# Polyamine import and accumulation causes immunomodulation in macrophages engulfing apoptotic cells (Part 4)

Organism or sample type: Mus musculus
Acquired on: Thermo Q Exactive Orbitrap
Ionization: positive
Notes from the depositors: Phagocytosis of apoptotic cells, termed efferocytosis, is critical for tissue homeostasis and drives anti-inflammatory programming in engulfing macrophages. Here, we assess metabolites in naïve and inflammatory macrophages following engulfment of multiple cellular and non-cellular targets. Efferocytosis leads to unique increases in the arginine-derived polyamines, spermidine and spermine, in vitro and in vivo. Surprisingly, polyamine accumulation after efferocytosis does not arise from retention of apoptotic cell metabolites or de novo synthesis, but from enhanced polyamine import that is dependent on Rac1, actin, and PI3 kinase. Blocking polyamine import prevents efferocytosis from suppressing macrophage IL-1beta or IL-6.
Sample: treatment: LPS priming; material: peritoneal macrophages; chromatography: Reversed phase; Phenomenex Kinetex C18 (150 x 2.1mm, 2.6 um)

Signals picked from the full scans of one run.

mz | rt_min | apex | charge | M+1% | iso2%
134.118 | 4.22 | 1.0e5 | - | - | -
160.965 | 4.22 | 1.0e5 | - | - | -
303.920 | 4.22 | 8.5e4 | - | - | -
204.966 | 4.23 | 5.1e5 | - | - | -
215.983 | 4.23 | 2.7e5 | - | - | -
326.872 | 4.23 | 2.1e5 | - | - | -
224.996 | 4.23 | 2.5e5 | - | - | -
274.901 | 4.23 | 2.4e5 | - | - | -
159.965 | 4.23 | 2.1e5 | - | - | -
113.007 | 4.23 | 1.8e5 | - | - | -
172.996 | 4.23 | 1.7e5 | - | - | -
170.981 | 4.23 | 1.4e5 | - | - | -
136.112 | 4.23 | 9.5e4 | - | - | -
275.888 | 4.24 | 1.6e5 | - | - | -
80.050 | 4.24 | 1.1e5 | - | - | -
125.972 | 4.24 | 9.7e4 | - | - | -
110.017 | 4.25 | 6.7e5 | - | - | -
182.978 | 4.25 | 4.7e5 | - | - | -
148.018 | 4.25 | 1.2e5 | - | - | -
143.107 | 4.25 | 1.1e5 | - | - | -
271.894 | 4.25 | 8.3e4 | - | - | -
156.966 | 4.25 | 5.5e5 | - | - | -
182.977 | 4.25 | 5.2e5 | - | - | -
290.912 | 4.25 | 3.3e5 | - | - | -
190.966 | 4.25 | 3.0e5 | - | - | -
173.000 | 4.25 | 3.0e5 | - | - | -
184.181 | 4.25 | 1.6e5 | - | - | -
314.849 | 4.25 | 1.5e5 | - | - | -
259.893 | 4.25 | 1.5e5 | - | - | -
126.955 | 4.25 | 1.3e5 | - | - | -
141.952 | 4.25 | 1.3e5 | - | - | -
317.899 | 4.25 | 1.3e5 | - | - | -
112.956 | 4.25 | 1.1e5 | - | - | -
210.196 | 4.25 | 1.1e5 | - | - | -
98.962 | 4.25 | 1.1e5 | - | - | -
145.954 | 4.25 | 1.1e5 | - | - | -
127.023 | 4.25 | 9.0e4 | - | - | -
90.009 | 4.26 | 4.8e5 | - | - | -
486.959 | 4.26 | 1.1e5 | - | - | -
83.064 | 4.27 | 2.9e5 | - | - | -
116.036 | 4.27 | 1.3e5 | - | - | -
126.055 | 4.27 | 1.0e5 | - | - | -
237.992 | 4.27 | 3.8e5 | - | - | -
159.965 | 4.27 | 2.6e5 | - | - | -
318.906 | 4.27 | 1.6e5 | - | - | -
363.788 | 4.27 | 1.6e5 | - | - | -
169.990 | 4.27 | 1.4e5 | - | - | -
115.519 | 4.27 | 1.3e5 | - | - | -
127.972 | 4.27 | 1.3e5 | - | - | -
141.952 | 4.27 | 1.2e5 | - | - | -
142.967 | 4.27 | 1.1e5 | - | - | -
112.040 | 4.27 | 9.1e4 | - | - | -
181.122 | 4.27 | 8.0e4 | - | - | -
72.938 | 4.28 | 4.1e5 | - | - | -
100.033 | 4.28 | 1.0e5 | - | - | -
185.153 | 4.29 | 9.3e4 | - | - | -
250.146 | 4.30 | 8.8e4 | - | - | -
154.984 | 4.30 | 3.7e5 | - | - | -
113.960 | 4.30 | 2.0e5 | - | - | -
112.520 | 4.30 | 1.5e5 | - | - | -
157.122 | 4.31 | 9.9e4 | - | - | -
318.791 | 4.31 | 9.7e4 | - | - | -
107.518 | 4.31 | 2.6e5 | - | - | -
111.081 | 4.31 | 9.6e4 | - | - | -
114.961 | 4.31 | 8.7e4 | - | - | -
339.903 | 4.32 | 1.1e5 | - | - | -
147.970 | 4.32 | 9.7e4 | - | - | -
141.964 | 4.32 | 8.6e4 | - | - | -
383.921 | 4.32 | 8.6e4 | - | - | -
110.017 | 4.32 | 4.2e5 | - | - | -
90.009 | 4.33 | 3.4e5 | - | - | -
154.985 | 4.33 | 3.1e5 | - | - | -
112.520 | 4.33 | 2.3e5 | - | - | -
256.002 | 4.33 | 2.1e5 | - | - | -
336.802 | 4.33 | 1.4e5 | - | - | -
138.028 | 4.33 | 1.2e5 | - | - | -
111.067 | 4.33 | 8.6e4 | - | - | -
141.952 | 4.34 | 1.4e5 | - | - | -
143.154 | 4.34 | 1.2e5 | - | - | -
222.112 | 4.34 | 9.7e4 | - | - | -
136.087 | 4.34 | 8.8e4 | - | - | -
305.899 | 4.34 | 6.0e5 | - | - | -
391.283 | 4.34 | 9.9e4 | - | - | -
169.086 | 4.34 | 9.5e4 | - | - | -
171.959 | 4.35 | 8.8e4 | - | - | -
112.967 | 4.37 | 5.3e5 | - | - | -
113.108 | 4.37 | 4.7e5 | - | - | -
90.009 | 4.37 | 3.1e5 | - | - | -
295.870 | 4.37 | 1.5e5 | - | - | -
90.977 | 4.37 | 1.2e5 | - | - | -
364.797 | 4.37 | 1.1e5 | - | - | -
173.956 | 4.37 | 1.0e5 | - | - | -
143.981 | 4.37 | 1.0e5 | - | - | -
308.857 | 4.37 | 9.7e4 | - | - | -
199.998 | 4.37 | 8.7e4 | - | - | -
329.898 | 4.37 | 8.3e4 | - | - | -
141.953 | 4.38 | 1.3e5 | - | - | -
187.959 | 4.38 | 9.6e4 | - | - | -
157.133 | 4.39 | 1.4e5 | - | - | -
188.995 | 4.39 | 1.1e5 | - | - | -
116.036 | 4.39 | 1.0e5 | - | - | -
71.061 | 4.39 | 7.5e4 | - | - | -
238.927 | 4.39 | 7.5e4 | - | - | -
124.039 | 4.39 | 1.7e5 | - | - | -
250.146 | 4.39 | 8.5e4 | - | - | -
183.982 | 4.40 | 1.2e5 | - | - | -
383.921 | 4.40 | 9.9e4 | - | - | -
129.102 | 4.40 | 9.7e4 | - | - | -
155.012 | 4.40 | 9.2e4 | - | - | -
114.021 | 4.40 | 8.9e4 | - | - | -
227.200 | 4.40 | 8.3e4 | - | - | -
127.039 | 4.40 | 6.6e4 | - | - | -
119.090 | 4.40 | 7.2e4 | - | - | -
182.978 | 4.41 | 3.6e5 | - | - | -
113.960 | 4.41 | 2.0e5 | - | - | -
112.956 | 4.41 | 9.0e4 | - | - | -
113.960 | 4.41 | 2.1e5 | - | - | -
81.071 | 4.41 | 7.0e4 | - | - | -
144.138 | 4.42 | 8.9e4 | - | - | -
136.087 | 4.42 | 7.2e4 | - | - | -
90.092 | 4.42 | 3.3e5 | - | - | -
112.520 | 4.42 | 1.2e5 | - | - | -
130.977 | 4.42 | 1.2e5 | - | - | -
142.122 | 4.42 | 8.5e4 | - | - | -
159.976 | 4.42 | 8.3e4 | - | - | -
176.013 | 4.43 | 8.6e4 | - | - | -
171.959 | 4.45 | 7.1e4 | - | - | -
363.788 | 4.45 | 7.1e4 | - | - | -
298.876 | 4.45 | 8.4e4 | - | - | -
238.927 | 4.45 | 7.0e4 | - | - | -
113.968 | 4.46 | 1.4e5 | - | - | -
140.070 | 4.46 | 8.3e4 | - | - | -
236.906 | 4.46 | 1.1e5 | - | - | -
90.977 | 4.46 | 8.3e4 | - | - | -
104.035 | 4.47 | 8.8e4 | - | - | -
218.984 | 4.47 | 7.9e4 | - | - | -
138.028 | 4.47 | 1.4e5 | - | - | -
100.014 | 4.47 | 1.1e5 | - | - | -
114.022 | 4.47 | 9.3e4 | - | - | -
303.920 | 4.47 | 9.1e4 | - | - | -
112.520 | 4.48 | 1.1e5 | - | - | -
142.967 | 4.48 | 8.6e4 | - | - | -
203.139 | 4.48 | 8.4e4 | - | - | -
92.523 | 4.48 | 9.1e4 | - | - | -
280.021 | 4.48 | 8.3e4 | - | - | -
176.013 | 4.49 | 7.8e4 | - | - | -
199.132 | 4.50 | 8.5e4 | - | - | -
111.067 | 4.50 | 7.2e4 | - | - | -
124.039 | 4.50 | 1.4e5 | - | - | -
119.014 | 4.50 | 1.2e5 | - | - | -
163.039 | 4.50 | 1.0e5 | - | - | -
267.901 | 4.50 | 9.0e4 | - | - | -
179.063 | 4.50 | 7.7e4 | - | - | -
181.122 | 4.51 | 1.0e5 | - | - | -
347.012 | 4.51 | 9.6e4 | - | - | -
101.509 | 4.51 | 8.4e4 | - | - | -
182.978 | 4.52 | 2.6e5 | - | - | -
141.139 | 4.52 | 2.1e5 | - | - | -
137.060 | 4.52 | 7.9e4 | - | - | -
118.967 | 4.52 | 7.6e4 | - | - | -
100.059 | 4.52 | 7.0e4 | - | - | -
158.154 | 4.52 | 6.3e4 | - | - | -
90.009 | 4.52 | 1.9e5 | - | - | -
327.918 | 4.52 | 7.2e4 | - | - | -
141.953 | 4.53 | 1.5e5 | - | - | -
201.999 | 4.53 | 7.1e4 | - | - | -
155.070 | 4.53 | 8.6e4 | - | - | -
178.975 | 4.53 | 8.6e4 | - | - | -
140.982 | 4.53 | 7.1e4 | - | - | -
121.065 | 4.54 | 1.0e6 | 1 | 9 | -
141.964 | 4.54 | 9.9e4 | - | - | -
123.117 | 4.54 | 8.4e4 | - | - | -
149.023 | 4.54 | 8.2e4 | - | - | -
113.096 | 4.54 | 8.1e4 | - | - | -
140.071 | 4.54 | 7.4e4 | - | - | -
153.127 | 4.54 | 7.1e4 | - | - | -
136.087 | 4.54 | 6.9e4 | - | - | -
104.035 | 4.54 | 9.5e4 | - | - | -
145.000 | 4.55 | 9.2e4 | - | - | -
90.977 | 4.55 | 8.3e4 | - | - | -
241.215 | 4.55 | 7.5e4 | - | - | -
158.117 | 4.55 | 7.4e4 | - | - | -
129.102 | 4.57 | 8.3e4 | - | - | -
109.516 | 4.57 | 1.1e5 | - | - | -
173.984 | 4.57 | 7.9e4 | - | - | -
209.153 | 4.57 | 7.8e4 | - | - | -
197.153 | 4.58 | 8.0e4 | - | - | -
73.066 | 4.58 | 6.5e4 | - | - | -
120.024 | 4.58 | 1.8e5 | - | - | -
95.524 | 4.58 | 7.2e4 | - | - | -
143.962 | 4.58 | 6.7e4 | - | - | -
187.959 | 4.59 | 8.5e4 | - | - | -
111.067 | 4.59 | 8.4e4 | - | - | -
135.530 | 4.59 | 6.8e4 | - | - | -
141.954 | 4.61 | 1.1e5 | - | - | -
173.977 | 4.61 | 8.9e4 | - | - | -
216.123 | 4.61 | 7.1e4 | - | - | -
141.979 | 4.61 | 6.7e4 | - | - | -
195.138 | 4.61 | 6.0e4 | - | - | -
113.960 | 4.62 | 1.6e5 | - | - | -
